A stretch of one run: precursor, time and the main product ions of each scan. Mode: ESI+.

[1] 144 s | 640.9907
+++ [20-100%] | 640.9905 522.2325 531.6238 602.0126 284.8214 310.9384 360.9598 396.9079 637.9724 170.9773

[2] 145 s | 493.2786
+++ [20-100%] | 493.2798 265.0905 155.1177
++ [5-20%] | 195.0753 326.6878 214.1787 266.0888 240.9107 430.9969 250.0651

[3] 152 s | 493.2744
+++ [20-100%] | 493.2796 265.0862
++ [5-20%] | 251.0709 229.2065 155.1172 266.0894
+ [0-5%] | 464.2538 119.0500 322.1467 195.0824

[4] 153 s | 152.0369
+++ [20-100%] | 118.0662 132.0832 119.0179 139.0507 130.0636 97.0238 128.0427 144.0820 114.0241 117.0650

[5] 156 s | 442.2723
+++ [20-100%] | 442.2726 206.1186
++ [5-20%] | 207.1196 276.2084 155.0782 360.2981 426.2432 440.0278 205.1384 367.8155

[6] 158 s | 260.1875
+++ [20-100%] | 260.1877 85.0265
++ [5-20%] | 201.1107 99.0804 160.1351 193.8896 145.0709
+ [0-5%] | 206.9874 154.9825 81.0314

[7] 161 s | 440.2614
+++ [20-100%] | 147.0444 206.1182 294.2188 438.2376 277.1877
++ [5-20%] | 292.2050 295.2154 204.1044 223.1412 207.1214

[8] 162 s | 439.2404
+++ [20-100%] | 147.0442 292.2025 204.1023 439.2425
++ [5-20%] | 206.1194 293.2060 221.1315 275.1735 274.1925 205.1107

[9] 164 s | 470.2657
+++ [20-100%] | 470.2612 468.2492 236.1295 177.0512 147.0440 324.2245
++ [5-20%] | 294.2180 307.1983 292.2042 204.1020

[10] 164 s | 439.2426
+++ [20-100%] | 147.0441 204.1020 292.2015 439.2374
++ [5-20%] | 205.1056 275.1739 293.2047 294.2160 323.1002 206.1178

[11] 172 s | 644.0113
+++ [20-100%] | 644.0101
++ [5-20%] | 641.0042 337.0028 325.0970 364.9930 518.1559 259.1316 273.1180 567.9719
+ [0-5%] | 270.9248

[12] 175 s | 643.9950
+++ [20-100%] | 602.0302 641.0042 297.9899 483.1306 527.0455 132.9257 393.9682 460.0898 474.8694 561.9910

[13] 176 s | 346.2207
+++ [20-100%] | 346.2237
++ [5-20%] | 287.1470 121.1020 185.1178 217.0798 137.9665 203.1263 85.0308 218.9855 126.0808

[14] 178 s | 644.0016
+++ [20-100%] | 602.0218 641.0046 215.0668 423.0450 488.1630 136.0760 336.0697 603.0049 638.0393 529.7653

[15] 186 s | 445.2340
+++ [20-100%] | 445.2361 250.1441 137.0603 267.1718
++ [5-20%] | 138.0620 179.0703 268.1779 251.1463 268.1534 157.0612

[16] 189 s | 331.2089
+++ [20-100%] | 331.2104
++ [5-20%] | 329.1935 149.0605 185.0933 308.8929
+ [0-5%] | 271.1609 252.1385 282.9367 155.0750 197.1282

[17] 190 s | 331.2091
+++ [20-100%] | 331.2088
++ [5-20%] | 329.1963 209.1020 244.1300 242.1063 304.0901 318.1601 146.1279 219.0142
+ [0-5%] | 156.9988

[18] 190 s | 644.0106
+++ [20-100%] | 644.0084 602.0175
++ [5-20%] | 571.4211 473.7238 640.9981 613.9745 447.1290 404.0095 611.7213 169.9659

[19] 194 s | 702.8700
+++ [20-100%] | 644.0098 702.8607
++ [5-20%] | 563.7833 162.0655 334.8082 478.4696 190.0456 491.1306 493.0221 630.2921

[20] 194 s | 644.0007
+++ [20-100%] | 641.0030 642.0109 541.5854 242.9438 223.9578 364.1303
++ [5-20%] | 540.0102 641.1474 310.9254 193.1249

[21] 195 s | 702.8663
+++ [20-100%] | 644.0100
++ [5-20%] | 645.0017 267.8718 315.1364 379.1769 374.8827 494.5479 475.7448 231.0238 247.0302

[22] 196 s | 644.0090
+++ [20-100%] | 644.0090 641.0157
++ [5-20%] | 602.0210 641.9688 418.1386 332.6719 179.0909 324.9904 584.0891 521.4812

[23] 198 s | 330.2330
+++ [20-100%] | 330.2299 109.0988
++ [5-20%] | 127.1112 278.1387 170.0054 203.1591 215.9963 283.0843 202.9160 151.0736

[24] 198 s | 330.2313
+++ [20-100%] | 330.2292
++ [5-20%] | 149.0602 259.0986 127.1107 109.0919 112.0930 282.9502 260.0981 266.0832 301.0212

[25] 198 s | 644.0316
+++ [20-100%] | 641.0092 311.9454 597.7051 350.8866 364.9767 413.9926 641.5211 614.4747 406.0230 523.3060

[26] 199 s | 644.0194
+++ [20-100%] | 644.0107
++ [5-20%] | 602.0305 640.9915 517.1114 579.5370 622.0413 455.5556 623.9691 538.6078 147.0417

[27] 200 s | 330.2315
+++ [20-100%] | 330.2304
++ [5-20%] | 301.9729 144.0998 127.1171 245.0623 287.0120 141.0216 133.1658 275.0152 288.9124

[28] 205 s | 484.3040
+++ [20-100%] | 484.3058
++ [5-20%] | 450.3083 275.0264 141.0693 445.1315 400.4935 359.1624 394.7440 328.1895 265.9588

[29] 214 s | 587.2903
+++ [20-100%] | 343.1661 587.2917
++ [5-20%] | 344.1661 465.2213 464.2108 164.0706 558.0264 250.9752 426.1206 523.6106

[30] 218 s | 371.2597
+++ [20-100%] | 349.0049 353.2456 348.7242 350.9451 341.3859 243.9398 199.8772 185.1386 343.2198 121.0991

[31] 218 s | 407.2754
+++ [20-100%] | 208.1799 371.2521 281.0037 353.2423 359.2661 353.3864 373.1558 387.2268 143.0872 339.2215

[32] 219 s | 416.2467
+++ [20-100%] | 416.2485
++ [5-20%] | 235.9930 294.1594 299.2350 182.0433 374.0671 189.1242 372.1432 303.1897 127.0534

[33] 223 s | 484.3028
+++ [20-100%] | 484.3066
++ [5-20%] | 161.9426 76.0394 440.2218 224.0899 135.1174 180.1049 167.0194 127.0717 167.0815

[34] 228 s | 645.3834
+++ [20-100%] | 379.2976 531.9711 184.1165 387.0852 591.2977 418.1017 375.9109 405.9620 397.2962 95.0451

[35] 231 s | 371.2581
+++ [20-100%] | 371.2632 353.2421 358.0089 335.2393 348.9997 294.9151 195.1199 267.3187 355.2484 360.0099

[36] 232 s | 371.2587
+++ [20-100%] | 285.9490 243.9296 149.1304 353.2426 360.0110 81.0562 247.9615 225.1616 368.8601 267.9945

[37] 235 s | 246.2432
+++ [20-100%] | 246.2451
++ [5-20%] | 228.2258 233.0969 209.1168 124.0843 184.9462 219.9589
+ [0-5%] | 177.0080 229.2358

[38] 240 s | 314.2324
+++ [20-100%] | 314.2366 85.0255 149.0559
++ [5-20%] | 291.9167 114.1309 279.2350 302.1416 149.0127 205.1046 251.0934

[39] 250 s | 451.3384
+++ [20-100%] | 451.3382 154.0982 391.2950
++ [5-20%] | 408.3217 136.0879 95.0630 392.2978 155.0973 432.3232 121.0987

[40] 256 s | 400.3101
+++ [20-100%] | 200.1651 400.3056
++ [5-20%] | 201.1676 182.1518
+ [0-5%] | 367.0072 381.3032 107.0029 277.9715 398.2413 91.0001

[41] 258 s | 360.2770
+++ [20-100%] | 360.2767 85.0283 358.2658
++ [5-20%] | 85.0084 349.0131 339.1395 318.0301 163.1517 279.0331 209.9429

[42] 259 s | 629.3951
+++ [20-100%] | 381.3150 399.3309 575.3581 382.3165 417.3418
++ [5-20%] | 558.3505 435.3488 557.3472 325.2599 383.3218

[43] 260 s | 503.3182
+++ [20-100%] | 503.3187
++ [5-20%] | 431.1855 501.3096 478.2286 492.5106 451.7037 425.0893 452.7595 116.9172 256.9658

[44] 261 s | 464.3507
+++ [20-100%] | 464.3498
++ [5-20%] | 168.1156 391.2962 399.1498 146.0932 209.0842 109.0992 121.1043 145.0469 331.3857

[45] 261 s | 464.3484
+++ [20-100%] | 464.3484
++ [5-20%] | 429.3024 297.0873 258.9735 231.1539 260.9832 371.0991 370.1606 444.3260 95.0594

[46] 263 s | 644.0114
+++ [20-100%] | 644.0106
++ [5-20%] | 518.3214 614.9953 311.0628 294.1783 622.0170 353.9557 154.9377 227.1168 321.0749

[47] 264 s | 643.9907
+++ [20-100%] | 641.0079 193.0867 276.9247 345.1509 602.0150 396.2347 553.7544 583.7095 243.9693 328.8892

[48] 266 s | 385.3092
+++ [20-100%] | 385.3103 95.0845 85.0279 121.1001 349.2713 173.1379 186.1454 141.0927 259.1719 185.0849

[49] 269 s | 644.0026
+++ [20-100%] | 644.0041 602.0220
++ [5-20%] | 201.0078 641.0085 463.2458 569.9380 280.1224 411.0823 335.2979 286.0710

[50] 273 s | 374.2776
+++ [20-100%] | 355.2642 356.2668
++ [5-20%] | 374.2777 239.1795 213.1651 337.2537 245.1534 159.1179 199.1489 145.1015

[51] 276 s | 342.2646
+++ [20-100%] | 342.2667 85.0286 240.2346
++ [5-20%] | 145.1089 283.0546 319.0974 86.0352 317.9818 323.1389 96.0217

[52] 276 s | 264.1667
+++ [20-100%] | 242.1358 224.1323 233.1287
++ [5-20%] | 251.1442 81.0699 217.0712 264.1660 174.9369 215.1170 221.0697

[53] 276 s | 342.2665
+++ [20-100%] | 342.2663 240.2322 85.0263
++ [5-20%] | 283.1900 319.1223 163.1488 283.1353 81.0682 181.1605 258.9483

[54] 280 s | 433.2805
+++ [20-100%] | 137.0443 136.0631
++ [5-20%] | 399.3261 381.3223 431.2825 139.0521 363.3017 279.2314 138.0515 280.2293

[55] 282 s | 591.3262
+++ [20-100%] | 180.1021 303.1693 301.1534 468.2440 466.2304 343.1681 344.1685
++ [5-20%] | 591.3200 304.1695 122.0599

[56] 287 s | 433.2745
+++ [20-100%] | 137.0454 415.2741
++ [5-20%] | 138.0474 431.2297 378.3632 255.2132 136.0623 177.0087 339.0081 83.0852

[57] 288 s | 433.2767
+++ [20-100%] | 433.2817 415.2672 137.0470 413.3057
++ [5-20%] | 136.0629 431.3296 253.1935 318.1549 234.9981 397.3086

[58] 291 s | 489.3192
+++ [20-100%] | 489.3159 471.3119
++ [5-20%] | 427.3207 426.7794 189.0136 472.3168 445.3245 215.0242 286.9646 125.0357

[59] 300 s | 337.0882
+++ [20-100%] | 331.2185 335.2180 284.9991 315.1105 265.1328 288.8278 127.0105 193.8705 186.9866 247.1506

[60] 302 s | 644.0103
+++ [20-100%] | 644.0126 641.0109
++ [5-20%] | 294.9043 440.8752 598.5754 348.4137 567.4921 453.4934 274.9212
+ [0-5%] | 440.5081

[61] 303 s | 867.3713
+++ [20-100%] | 453.1665 455.1726 454.1675
++ [5-20%] | 451.2739 97.0959 706.3501 457.1703 642.1105 582.0280 575.8097

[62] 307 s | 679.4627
+++ [20-100%] | 679.4637
++ [5-20%] | 229.0741 279.9827 431.7980 494.1856 676.3243 373.0264 161.0002 546.0978 625.0330

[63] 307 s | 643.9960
+++ [20-100%] | 384.3414 520.9668 478.8180 640.9648 246.9960 576.5861 601.6580 195.0182 310.9643 571.5992

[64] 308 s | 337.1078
+++ [20-100%] | 337.1043
++ [5-20%] | 331.2058 335.2169 311.9072 198.9357 313.8873 318.1751 181.0120 290.1290 335.2487

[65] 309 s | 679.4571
+++ [20-100%] | 679.4594
+ [0-5%] | 495.6749 590.5214 188.0665 625.2232 494.2073 385.2794 551.6415 566.6153 418.1065

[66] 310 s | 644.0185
+++ [20-100%] | 644.0132
++ [5-20%] | 549.2700 372.0111 537.2888 521.5997 349.0836 101.0597 595.2801 601.0955 641.0219

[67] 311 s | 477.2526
+++ [20-100%] | 449.2602 431.2493 413.2368 450.2633
++ [5-20%] | 467.2676 468.2760 395.2270 357.2809 449.2041 432.2553

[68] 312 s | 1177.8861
+++ [20-100%] | 357.2790 785.5941 358.2844 786.5961
++ [5-20%] | 375.2917 787.5982
+ [0-5%] | 359.2870 339.2693 749.5733 393.2988

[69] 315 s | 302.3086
+++ [20-100%] | 302.3056
++ [5-20%] | 97.9834 283.1743 136.0050 172.0267 228.9515 168.9779 196.8791 275.9165 295.0874

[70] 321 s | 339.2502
+++ [20-100%] | 339.2528 337.1027 337.2348 247.1204
++ [5-20%] | 266.0099 276.9536 135.1062 155.1447 276.1304 298.0103

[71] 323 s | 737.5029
+++ [20-100%] | 737.4991
++ [5-20%] | 734.5631 310.9340 669.5157 335.0004 711.8850 87.0946 518.0642 282.1515 325.1913

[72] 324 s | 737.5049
+++ [20-100%] | 737.4999
++ [5-20%] | 184.0733 577.5958
+ [0-5%] | 453.3664 533.0947 734.5551 136.0074 279.0158 659.9062 675.0640

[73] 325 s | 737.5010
+++ [20-100%] | 737.5025
+ [0-5%] | 184.0739 548.7108 389.1532 567.2339 722.8721 712.0189 427.1053 596.0566 651.4622

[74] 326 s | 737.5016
+++ [20-100%] | 737.5056
++ [5-20%] | 667.3183
+ [0-5%] | 282.0989 577.3170 525.3896 647.0285 184.0729 684.5029 351.0395 735.3859

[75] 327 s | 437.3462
+++ [20-100%] | 437.3448
++ [5-20%] | 158.0932 338.2973 435.2686 85.0270 345.3273 353.1682 400.3448 412.7224 99.0796

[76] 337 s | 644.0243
+++ [20-100%] | 557.2780 539.2725 257.0565 190.9515 598.0146 213.9699 541.2584 195.9585 348.9802 456.5581

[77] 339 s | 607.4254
+++ [20-100%] | 353.1997 335.1914 607.4247 261.1039
++ [5-20%] | 354.2021 317.1781 336.1926 318.1818 225.0786 371.2120

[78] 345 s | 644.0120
+++ [20-100%] | 644.0099 557.2755
++ [5-20%] | 558.2879 154.9316 521.2582 598.3163 317.0653 539.2809 516.7428 213.9722

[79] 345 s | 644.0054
+++ [20-100%] | 644.0101 557.2788 539.2574 317.0600
++ [5-20%] | 598.3096 136.9182 213.9677 641.4475 593.3288 535.8833

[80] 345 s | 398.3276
+++ [20-100%] | 398.3297 347.2143 85.0261 329.1971
++ [5-20%] | 396.3056 115.9620 354.9578 231.1181 338.1992 232.9314

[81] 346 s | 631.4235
+++ [20-100%] | 353.2013 631.4297 335.1908 241.0751 354.2057 259.0839
++ [5-20%] | 317.1769 336.1922 613.4164 353.1578

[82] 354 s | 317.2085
+++ [20-100%] | 317.2106 149.0597
++ [5-20%] | 184.0490 282.2618 118.9129 197.0060 228.9766 239.8880
+ [0-5%] | 192.8905 138.1008

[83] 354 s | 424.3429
+++ [20-100%] | 424.3446
++ [5-20%] | 270.2827 338.2115 252.2668 163.1469 349.3264 422.3240 288.9361 339.0415 115.0760

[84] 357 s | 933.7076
+++ [20-100%] | 355.2166 635.4568 337.2061 636.4604
++ [5-20%] | 356.2195 343.2235 338.2089 373.2265 319.1961 637.4626

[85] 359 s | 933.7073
+++ [20-100%] | 355.2163 635.4573 337.2062 636.4594
++ [5-20%] | 356.2199 343.2232 338.2086 373.2270 261.1018 319.1956

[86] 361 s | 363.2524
+++ [20-100%] | 363.2506 361.2205 333.3226
++ [5-20%] | 321.2350 295.0078 339.2357 361.2653 265.1999 164.1254 225.0839

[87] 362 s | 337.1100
+++ [20-100%] | 337.1072
++ [5-20%] | 319.1990 321.2508 335.2387 261.0978
+ [0-5%] | 303.1728 263.2484 277.2088 217.0790 297.1580

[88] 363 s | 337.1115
+++ [20-100%] | 243.0911 222.1206 331.1125 279.0750 125.0204 159.0921 153.0211 167.1131 208.0644 189.1660

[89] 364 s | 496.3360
+++ [20-100%] | 496.3402 184.0737 104.1053
++ [5-20%] | 124.9998 185.0748 478.3388
+ [0-5%] | 105.1062 86.0968 479.3284 258.1081

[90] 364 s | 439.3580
+++ [20-100%] | 439.3643 337.2097
++ [5-20%] | 267.2871 355.2227 287.0571 99.1290 320.1918 140.0633 237.0845 380.3147

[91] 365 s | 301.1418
+++ [20-100%] | 301.1387
++ [5-20%] | 245.2222 246.2291 83.0882 98.0665 176.1528 263.2396 97.0969 246.0845 121.0891

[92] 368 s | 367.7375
+++ [20-100%] | 275.1554 277.1534 293.1663 303.1498
++ [5-20%] | 276.1566 257.1438 184.0735 316.1760 286.1590 298.1696

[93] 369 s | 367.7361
+++ [20-100%] | 275.1506 277.1581 286.1611 293.1688 184.0740 321.1566 112.9935 298.1636
++ [5-20%] | 276.1555 151.1530

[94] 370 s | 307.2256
+++ [20-100%] | 307.2246
+ [0-5%] | 294.0699 195.0386 275.1508 288.1646 276.1444 277.1500 254.9888 239.0700 178.0540

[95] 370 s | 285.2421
+++ [20-100%] | 285.2449 267.2326 109.0987
++ [5-20%] | 95.0854 97.1036 249.2183 239.2366 184.0738 104.1040 275.1407

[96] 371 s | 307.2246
+++ [20-100%] | 307.2278
++ [5-20%] | 112.9894 149.0225 271.0948 275.0120 274.9114 278.2263 184.0760 297.1628 113.0602

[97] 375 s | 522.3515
+++ [20-100%] | 184.0733 522.3542 104.1068 519.3284
++ [5-20%] | 460.2521 520.3209 341.2987 217.1305 460.2791 185.0772

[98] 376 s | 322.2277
+++ [20-100%] | 322.2290 217.1279 112.0296
++ [5-20%] | 303.1876 223.0503 121.0329 149.0134 285.1749 167.0233 131.0014

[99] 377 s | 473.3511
+++ [20-100%] | 322.2287 322.7293 217.1282 112.0284
++ [5-20%] | 223.0516 303.1897 121.0326 323.2323 131.0023 377.2232

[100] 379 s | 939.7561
+++ [20-100%] | 639.4878 357.2323 339.2215 640.4918 375.2427
++ [5-20%] | 358.2353 340.2244 321.2107 345.2388 641.4943

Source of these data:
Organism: Homo sapiens
Instrument: impact
Sample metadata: extract: ethanol-water (9:1); material: feces; method: C18 reverse phase, ESI positive, Maxis Impact HD; time: day 12; clinical group: healthy
Project: Malawi Legume Study
Tags: Stool, metabolomics
